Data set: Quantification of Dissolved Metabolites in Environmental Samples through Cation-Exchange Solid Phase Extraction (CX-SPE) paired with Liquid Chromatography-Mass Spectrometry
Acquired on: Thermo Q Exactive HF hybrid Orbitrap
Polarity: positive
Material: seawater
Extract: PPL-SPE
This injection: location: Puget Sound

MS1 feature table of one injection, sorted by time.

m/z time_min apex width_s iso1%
300.144 8.91 2.0e4 16 -
67.030 8.91 2.0e4 32 -
167.154 8.91 1.8e4 10 -
532.720 8.91 1.7e4 8 -
165.091 8.91 1.7e4 10 -
152.071 8.93 1.7e4 10 -
195.113 8.93 1.6e4 16 -
89.060 8.93 1.5e4 16 -
106.053 8.94 7.0e4 51 -
107.071 8.94 3.0e4 78 -
161.096 8.94 2.5e4 10 -
400.196 8.94 2.2e4 22 -
102.055 8.94 2.1e4 10 -
172.097 8.94 1.6e4 12 -
150.112 8.96 1.9e4 24 -
288.203 8.97 4.0e4 22 -
289.176 8.97 3.5e4 22 -
368.600 8.97 3.3e4 15 -
220.133 8.97 2.3e4 34 -
396.166 8.97 2.2e4 15 -
369.599 8.97 2.0e4 10 -
400.160 8.97 2.0e4 9 -
149.060 8.97 2.0e4 15 -
124.040 8.97 1.8e4 12 -
240.142 8.97 1.7e4 17 -
294.032 8.99 1.2e5 33 -
315.158 8.99 4.6e4 26 -
191.054 8.99 4.2e4 9 -
112.040 8.99 2.9e4 9 -
281.113 8.99 2.8e4 26 -
97.065 8.99 1.9e4 13 -
304.176 8.99 1.8e4 7 -
318.155 8.99 1.6e4 6 -
326.124 8.99 1.6e4 8 -
294.133 9.00 2.0e4 24 -
311.123 9.00 1.5e4 7 -
410.181 9.02 2.3e4 20 -
140.034 9.02 2.1e4 19 -
349.994 9.04 8.3e4 34 -
152.045 9.04 4.4e4 9 -
